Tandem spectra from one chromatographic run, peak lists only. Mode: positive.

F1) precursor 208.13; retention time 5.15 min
dominant [over 60%]: m/z 130.9573 / 190.0013
major [25 to 60%]: m/z 148.9273
minor [5 to 25%]: m/z 102.9319 / 107.1212 / 148.0269 / 161.9933 / 164.0477 / 166.0027 / 166.9524 / 179.9760 / 191.1658 / 199.0940
trace [up to 5%]: m/z 150.0949 / 152.0793 / 163.1419 / 165.1688 / 174.2139 / 184.8910 / 193.9790

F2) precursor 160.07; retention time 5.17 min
dominant [over 60%]: m/z 57.8997 / 141.9627
minor [5 to 25%]: m/z 97.8736 / 113.9264 / 115.9563 / 118.0237
trace [up to 5%]: m/z 99.9857 / 128.1352

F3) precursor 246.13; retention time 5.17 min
dominant [over 60%]: m/z 228.0345
major [25 to 60%]: m/z 210.1755 / 229.0863
minor [5 to 25%]: m/z 185.9109 / 190.0611 / 200.0759 / 202.0758 / 203.0934 / 204.1731 / 216.0246 / 218.2737 / 222.9930 / 231.1326
trace [up to 5%]: m/z 110.0742 / 123.9657 / 126.0264 / 140.1206 / 147.1752 / 157.0066 / 162.1158 / 173.1663 / 184.2281 / 186.8293 / 196.1435 / 215.2431 / 225.9465 / 229.7803 / 234.8916

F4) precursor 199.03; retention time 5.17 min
dominant [over 60%]: m/z 181.0930
major [25 to 60%]: m/z 157.9580
minor [5 to 25%]: m/z 68.9042 / 72.0054 / 78.9622 / 80.8784 / 82.9040 / 85.0798 / 86.0522 / 92.9295 / 94.9922 / 96.9763 / 99.9848 / 107.0510 / 111.0807 / 114.0502 / 116.0291 / 120.9050 / 125.0872 / 128.1351 / 135.0741 / 138.9684 / 152.0579 / 153.1249 / 156.0297 / 163.0838 / 171.0784 / 182.1120

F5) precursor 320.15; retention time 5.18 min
dominant [over 60%]: m/z 302.0785
minor [5 to 25%]: m/z 230.2408 / 258.0938 / 274.1873 / 276.1064 / 284.0302 / 303.0892
trace [up to 5%]: m/z 240.1571 / 246.1464 / 259.9372 / 275.0241 / 277.3078 / 278.1498

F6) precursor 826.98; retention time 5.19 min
dominant [over 60%]: m/z 809.1229
minor [5 to 25%]: m/z 260.2714 / 392.1791 / 398.8312 / 425.7297 / 459.2378 / 463.0597 / 474.8285 / 495.1754 / 586.2296 / 589.2944 / 596.5778 / 623.3373 / 633.9572 / 681.2507 / 685.4050 / 693.9390 / 726.4254 / 730.3601 / 735.9266 / 736.8085 / 746.2039 / 747.1576 / 780.4741 / 782.0950 / 783.1133 / 785.1312 / 808.1557

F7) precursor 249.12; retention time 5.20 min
dominant [over 60%]: m/z 231.0789
minor [5 to 25%]: m/z 189.0639 / 203.1575 / 204.1573 / 205.1774 / 207.0384 / 217.1718 / 221.0086 / 230.1884 / 232.1495
trace [up to 5%]: m/z 98.0150 / 136.1200 / 148.1314 / 161.1840 / 163.2032 / 167.0450 / 177.1561 / 178.2124 / 180.1655 / 187.1993 / 188.0808 / 190.1598 / 192.0966 / 206.0252 / 211.2377 / 229.1437 / 234.1993

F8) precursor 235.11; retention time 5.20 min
dominant [over 60%]: m/z 216.9994
minor [5 to 25%]: m/z 175.0844 / 178.9187 / 189.1683 / 191.0598 / 192.8793 / 207.0573 / 218.1238
trace [up to 5%]: m/z 174.0872 / 177.0525 / 190.0684 / 192.1647

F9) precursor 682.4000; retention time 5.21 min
dominant [over 60%]: m/z 664.1396 / 665.0621
minor [5 to 25%]: m/z 317.2027 / 365.9361 / 440.0805 / 467.1434 / 522.7534 / 585.1102 / 602.2928 / 611.2158 / 620.2214 / 636.0319 / 638.2420 / 639.3270 / 641.0424 / 642.8408 / 646.4125 / 647.0860 / 654.0801 / 673.0857
trace [up to 5%]: m/z 305.0056 / 457.3703 / 490.0106 / 549.2379 / 555.8871 / 604.9791 / 617.9756 / 621.3651

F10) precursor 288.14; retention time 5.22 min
dominant [over 60%]: m/z 270.1190
major [25 to 60%]: m/z 168.1034 / 252.2060
minor [5 to 25%]: m/z 151.1405 / 234.1520 / 242.0911 / 244.1736 / 271.0423
trace [up to 5%]: m/z 136.0925 / 138.1035 / 173.9699 / 214.8681 / 228.2228 / 243.1857 / 245.9795 / 253.2144 / 260.2368 / 269.1320 / 279.0845 / 279.8048

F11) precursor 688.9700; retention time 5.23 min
dominant [over 60%]: m/z 670.3041 / 671.1146
major [25 to 60%]: m/z 653.1456
minor [5 to 25%]: m/z 366.3892 / 386.0666 / 418.0532 / 463.8422 / 514.3317 / 534.5530 / 546.9023 / 557.2612 / 589.5005 / 595.9064 / 600.8510 / 603.4314 / 614.7794 / 626.3808 / 627.4947 / 629.3264 / 640.2368 / 642.2338 / 643.1923 / 644.3224 / 645.1942 / 652.2112 / 658.4188 / 672.3173 / 679.4451

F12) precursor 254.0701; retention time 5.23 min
dominant [over 60%]: m/z 101.9669 / 237.0688
major [25 to 60%]: m/z 102.9860 / 179.9629 / 236.0039
minor [5 to 25%]: m/z 83.9446 / 129.9452 / 162.0759 / 180.9330 / 194.2268 / 195.0462 / 196.0250 / 208.1106 / 209.0699 / 210.0318 / 211.0335 / 212.0460 / 219.1446 / 222.0103 / 227.0949 / 238.1578 / 246.0405
trace [up to 5%]: m/z 84.9907 / 191.1408 / 193.0285 / 222.9663 / 225.9236 / 235.1291

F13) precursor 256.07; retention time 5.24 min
dominant [over 60%]: m/z 101.9090 / 182.0212 / 238.0885
major [25 to 60%]: m/z 149.9555 / 237.1518
minor [5 to 25%]: m/z 84.0093 / 103.0888 / 162.0496 / 163.9008 / 168.0669 / 180.0213 / 180.8965 / 195.0972 / 196.0416 / 209.2003 / 210.1111 / 211.1823 / 212.1215 / 228.2079 / 239.1662 / 241.0677
trace [up to 5%]: m/z 129.9974 / 154.0702 / 170.0721 / 192.2043 / 198.0885 / 214.1602 / 223.1654

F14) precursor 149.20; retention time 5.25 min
dominant [over 60%]: m/z 131.0663 / 132.0154
major [25 to 60%]: m/z 72.9706
minor [5 to 25%]: m/z 73.9426 / 76.0656 / 86.0714 / 92.9154 / 100.0301 / 103.1131 / 104.9887 / 105.9392 / 107.0526 / 109.1110 / 119.0870 / 121.9060 / 127.0545
trace [up to 5%]: m/z 58.8931 / 82.9167 / 88.0833 / 91.0500 / 103.9682 / 111.0334 / 121.1180 / 137.1423

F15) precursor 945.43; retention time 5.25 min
dominant [over 60%]: m/z 901.3727 / 926.7853 / 927.2921
major [25 to 60%]: m/z 378.1752 / 410.1496 / 488.9938 / 505.2319 / 523.1968 / 674.8185 / 710.3396 / 847.2733 / 909.0054 / 915.0885 / 917.6141 / 935.9150
minor [5 to 25%]: m/z 398.3833 / 447.7848 / 532.3715 / 635.3318 / 728.2731 / 865.3235 / 891.0509 / 899.2130 / 909.7167

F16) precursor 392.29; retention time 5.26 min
dominant [over 60%]: m/z 374.1613 / 375.0709
minor [5 to 25%]: m/z 149.1210 / 312.3736 / 330.1209 / 332.0077 / 338.9660 / 346.1817 / 347.1135 / 348.2132 / 349.0944 / 356.1119 / 357.1189 / 364.1853 / 365.3328 / 373.6510
trace [up to 5%]: m/z 150.0284 / 219.0300 / 291.3357 / 292.1840 / 302.1320 / 303.0237 / 310.3287 / 319.3597 / 320.1372 / 331.3240 / 333.3577 / 334.7508

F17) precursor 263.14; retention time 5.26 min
dominant [over 60%]: m/z 245.0641
major [25 to 60%]: m/z 246.0519
minor [5 to 25%]: m/z 203.0867 / 204.0819 / 217.0844 / 218.1202 / 219.1296 / 221.0775 / 235.0797 / 244.1537
trace [up to 5%]: m/z 150.9286 / 163.0679 / 175.2077 / 176.9368 / 178.1171 / 179.1145 / 188.9326 / 190.1044 / 199.1042 / 200.0475 / 201.0964 / 205.1068 / 220.1122 / 227.0866 / 228.2322 / 231.1098 / 233.9800 / 242.0593

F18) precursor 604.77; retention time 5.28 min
dominant [over 60%]: m/z 586.1198 / 587.0522
major [25 to 60%]: m/z 568.8378
minor [5 to 25%]: m/z 421.1518 / 466.4077 / 482.0061 / 516.8390 / 529.0953 / 533.1705 / 537.0240 / 542.2027 / 543.1393 / 544.1581 / 550.0444 / 550.9622 / 559.2706 / 560.8785 / 562.8998 / 567.9342 / 570.1788 / 572.1809 / 588.2277 / 595.3992 / 595.9603
trace [up to 5%]: m/z 478.2538 / 502.2885 / 524.0612 / 560.0792

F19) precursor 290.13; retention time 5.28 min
dominant [over 60%]: m/z 272.1109
major [25 to 60%]: m/z 168.0225 / 252.0167
minor [5 to 25%]: m/z 169.1077 / 228.0229 / 230.1049 / 234.1680 / 244.0200 / 245.1953 / 246.1013 / 254.0799 / 271.1371 / 272.9734
trace [up to 5%]: m/z 151.0440 / 188.1312 / 190.0989 / 202.1049 / 215.9406 / 218.0821 / 231.1438 / 235.1485 / 253.1295 / 255.1130 / 260.1921 / 262.2047 / 275.0993 / 281.7045

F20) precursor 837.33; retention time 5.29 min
dominant [over 60%]: m/z 819.1786
major [25 to 60%]: m/z 782.9966
minor [5 to 25%]: m/z 396.8156 / 419.3416 / 535.2865 / 565.2047 / 602.1833 / 630.5880 / 637.9628 / 656.8428 / 737.3605 / 748.9500 / 773.2035 / 777.8056 / 782.1806 / 793.1292 / 800.6673 / 801.2225
trace [up to 5%]: m/z 312.7785 / 323.0382 / 366.8690 / 414.3720 / 505.4065 / 721.2153 / 764.6590 / 774.7903 / 776.2748 / 820.7001

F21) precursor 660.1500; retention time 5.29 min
dominant [over 60%]: m/z 642.1345
major [25 to 60%]: m/z 641.4786
minor [5 to 25%]: m/z 267.2350 / 287.2596 / 360.3347 / 371.3458 / 372.2972 / 483.3672 / 501.7968 / 535.2388 / 535.9335 / 543.6855 / 560.1332 / 562.2327 / 580.1627 / 584.9740 / 599.3036 / 601.1480 / 606.6917 / 614.1159 / 615.1200 / 616.2503 / 623.7786 / 624.9211 / 639.2848 / 642.6810 / 643.3041 / 650.8913

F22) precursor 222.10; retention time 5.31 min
dominant [over 60%]: m/z 147.9535
major [25 to 60%]: m/z 101.9389
minor [5 to 25%]: m/z 129.9789 / 179.9638 / 203.0779 / 204.0715
trace [up to 5%]: m/z 83.9917 / 146.9587 / 158.0965 / 161.9628

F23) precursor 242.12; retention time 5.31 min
dominant [over 60%]: m/z 224.0594
major [25 to 60%]: m/z 112.0044
minor [5 to 25%]: m/z 82.0300 / 94.0355 / 156.0312 / 168.1341 / 171.9750 / 182.1254 / 183.0695 / 196.0578 / 198.0854 / 200.0962 / 206.2157 / 214.0791 / 218.8167 / 225.0514
trace [up to 5%]: m/z 108.1188 / 110.0548 / 124.0481 / 150.0694 / 154.9615 / 162.1970 / 163.1280 / 184.1600 / 195.1318 / 200.8665 / 211.1896 / 234.2379

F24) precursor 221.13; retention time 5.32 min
dominant [over 60%]: m/z 203.0911
minor [5 to 25%]: m/z 175.0103 / 177.0763 / 179.0990 / 204.1243
trace [up to 5%]: m/z 148.0579 / 161.0617 / 171.1923 / 175.9492 / 178.1206 / 190.2046 / 193.0981 / 202.2519

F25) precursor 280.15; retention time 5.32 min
dominant [over 60%]: m/z 262.0399
minor [5 to 25%]: m/z 206.0893 / 218.0944 / 220.1734 / 234.0945 / 235.0242 / 236.0027 / 244.1365 / 262.9883
trace [up to 5%]: m/z 148.0632 / 150.0675 / 165.8649 / 168.0794 / 175.1795 / 179.9853 / 181.1074 / 190.0693 / 202.1888 / 204.0895 / 208.0901 / 216.1150 / 219.0704 / 221.1323 / 222.1068 / 236.9938 / 238.1029 / 244.9947 / 252.2643

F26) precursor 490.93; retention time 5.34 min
dominant [over 60%]: m/z 472.0775 / 473.0252
major [25 to 60%]: m/z 455.0592
minor [5 to 25%]: m/z 192.1518 / 290.9827 / 429.1353 / 444.0378 / 445.0229 / 445.9964 / 447.1516 / 454.0663 / 455.8702 / 474.0118
trace [up to 5%]: m/z 191.1272 / 237.1075 / 330.1771 / 347.8815 / 388.2565 / 399.3901 / 401.1579 / 410.1493 / 426.8460 / 427.3687 / 428.1411 / 437.1051 / 442.2663 / 481.0673 / 482.5172

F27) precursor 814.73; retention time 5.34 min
dominant [over 60%]: m/z 796.2597
major [25 to 60%]: m/z 796.9691
minor [5 to 25%]: m/z 273.1784 / 320.9106 / 366.4336 / 411.1984 / 426.3694 / 432.0802 / 462.6644 / 566.3094 / 568.2355 / 572.0605 / 584.5310 / 590.3218 / 606.4315 / 624.6721 / 627.0309 / 718.8790 / 729.3666 / 741.2002 / 752.2670 / 761.1154 / 770.0001 / 778.2288 / 778.8701 / 805.2247
trace [up to 5%]: m/z 734.5413 / 787.1265

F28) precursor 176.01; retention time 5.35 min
dominant [over 60%]: m/z 157.9223
major [25 to 60%]: m/z 130.0776 / 148.0487
minor [5 to 25%]: m/z 88.9983 / 126.1396 / 126.9950 / 131.0304 / 132.0903 / 133.0867 / 133.8518 / 140.0330 / 144.1617 / 157.1107 / 159.0245 / 160.0728 / 161.2071
trace [up to 5%]: m/z 56.9576 / 57.8970 / 58.9152 / 59.8958 / 80.9806 / 96.8961 / 116.0123 / 118.1115 / 118.8886 / 135.1707 / 154.9808

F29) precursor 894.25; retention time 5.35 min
dominant [over 60%]: m/z 404.3311 / 538.4720 / 617.2422 / 774.2419 / 826.5292 / 840.2897 / 850.3475 / 875.0614
major [25 to 60%]: m/z 355.1069 / 365.0954 / 376.2606 / 408.1748 / 552.3308 / 636.0746 / 665.7013 / 710.9111 / 791.2512 / 831.3704 / 841.4574 / 856.9866 / 876.4955
minor [5 to 25%]: m/z 364.0265 / 468.3607 / 487.2928 / 500.3678 / 623.2047 / 687.8669 / 724.1271

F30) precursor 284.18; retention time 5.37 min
dominant [over 60%]: m/z 266.0650
minor [5 to 25%]: m/z 210.1577 / 224.0447 / 238.1590 / 239.1154 / 240.1630 / 241.1197 / 248.1922 / 256.0221 / 267.0346
trace [up to 5%]: m/z 123.0877 / 186.1237 / 194.0719 / 195.9079 / 200.1732 / 212.2005 / 220.1321 / 222.2212 / 225.0932 / 228.0152 / 229.9329 / 243.1830 / 264.1111 / 268.0878

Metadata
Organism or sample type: Spheciospongia vesparium
Mass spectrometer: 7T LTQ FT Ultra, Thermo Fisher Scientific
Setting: near-shore hard bottom reef
Material: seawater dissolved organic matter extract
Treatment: exhalent seawater
Method: reverse phase LC, positive ESI, FT-ICR
Data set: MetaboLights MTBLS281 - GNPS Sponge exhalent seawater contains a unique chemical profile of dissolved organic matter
